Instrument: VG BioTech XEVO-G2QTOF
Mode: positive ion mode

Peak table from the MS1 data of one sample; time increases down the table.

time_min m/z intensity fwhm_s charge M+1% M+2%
1.69 158.008 1.6e2 1 - - -
1.69 223.062 1.6e2 2 - - -
1.69 335.939 2.4e2 6 - - -
1.69 163.940 1.4e2 4 - - -
1.70 153.040 1.9e2 4 - - -
1.70 308.082 2.7e2 4 - - -
1.70 96.965 1.3e2 3 - - -
1.73 284.137 1.7e2 3 - - -
1.73 96.959 1.4e2 3 - - -
1.73 277.028 1.6e2 3 - - -
1.74 186.113 2.5e2 7 - - -
1.74 127.037 1.5e2 6 - - -
1.74 200.161 1.5e2 3 - - -
1.74 123.056 1.3e2 1 - - -
1.74 179.047 1.2e2 3 - - -
1.74 186.108 2.8e2 4 - - -
1.74 145.046 1.3e2 4 - - -
1.74 277.037 1.3e2 2 - - -
1.74 148.059 2.5e2 3 - - -
1.75 332.135 3.7e2 4 - - -
1.75 142.122 3.5e2 7 - - -
1.75 147.045 2.8e2 2 - - -
1.75 251.140 2.7e2 3 - - -
1.75 229.157 2.5e2 4 - - -
1.75 217.951 2.0e2 6 - - -
1.76 202.954 2.7e2 5 - - -
1.76 277.070 2.0e2 4 - - -
1.76 242.987 1.5e2 2 - - -
1.76 186.965 1.3e2 3 - - -
1.76 198.146 4.0e2 4 - - -
1.76 145.052 1.6e2 2 - - -
1.76 289.975 1.4e2 1 - - -
1.76 189.953 1.3e2 5 - - -
1.76 175.025 1.3e2 3 - - -
1.76 137.077 1.2e2 3 - - -
1.77 319.984 2.9e2 4 - - -
1.77 230.984 2.8e2 3 - - -
1.77 157.095 2.1e2 2 - - -
1.77 130.006 1.4e2 3 - - -
1.77 193.066 1.3e2 8 - - -
1.77 198.149 4.2e2 5 1 24 -
1.77 98.985 2.2e2 6 - - -
1.77 113.962 2.2e2 17 - - -
1.78 242.067 3.4e2 2 - - -
1.78 183.090 3.1e2 3 - - -
1.78 166.054 2.1e2 3 - - -
1.78 119.049 2.0e2 2 - - -
1.79 291.952 3.3e2 4 - - -
1.79 123.041 2.3e2 3 - - -
1.79 189.958 2.0e2 2 - - -
1.80 247.130 1.5e2 4 - - -
1.80 244.084 1.2e2 5 - - -
1.81 202.945 1.6e2 4 - - -
1.82 87.099 2.3e2 3 - - -
1.82 171.994 1.6e2 3 - - -
1.83 176.092 3.8e2 4 - - -
1.83 128.947 3.4e2 7 - - -
1.83 307.084 4.0e2 10 - - -
1.83 175.085 1.5e2 3 - - -
1.83 226.075 1.3e2 5 - - -
1.84 308.097 1.8e2 7 - - -
1.85 322.100 1.7e2 6 - - -
1.88 237.086 4.3e2 4 - - -
1.88 176.040 2.7e2 3 - - -
1.88 292.045 2.4e2 4 - - -
1.88 127.040 1.9e2 6 - - -
1.88 129.055 1.3e2 3 - - -
1.88 137.059 1.2e2 3 - - -
1.90 212.092 2.3e2 3 - - -
1.90 186.955 3.3e2 7 - - -
1.90 259.075 2.1e2 3 - - -
1.90 184.987 1.6e2 6 - - -
1.92 147.029 3.3e2 4 - - -
1.92 284.099 2.9e2 3 - - -
1.92 156.967 1.7e2 2 - - -
1.92 98.982 1.6e2 3 - - -
1.92 184.983 2.8e2 3 - - -
1.93 202.950 4.4e2 12 - - -
1.93 169.977 3.0e2 5 - - -
1.93 145.051 2.5e2 5 - - -
1.93 96.959 1.8e2 7 - - -
1.93 267.091 1.3e2 3 - - -
1.93 148.062 1.2e2 3 - - -
1.94 142.122 3.9e2 5 - - -
1.94 242.986 1.3e2 2 - - -
1.94 201.167 3.4e2 3 - - -
1.94 182.984 3.1e2 4 - - -
1.94 171.026 1.8e2 4 - - -
1.94 171.996 1.8e2 4 - - -
1.95 176.036 2.5e2 8 - - -
1.96 292.047 2.4e2 1 - - -
1.96 123.042 2.2e2 1 - - -
1.96 237.086 2.5e2 2 - - -
1.97 186.075 3.1e2 1 - - -
1.97 114.056 2.1e2 2 - - -
1.97 229.152 3.6e2 2 - - -
1.97 232.980 2.0e2 1 - - -
1.97 116.052 4.7e2 2 - - -
1.97 182.960 1.5e2 1 - - -
1.97 287.982 1.4e2 2 - - -
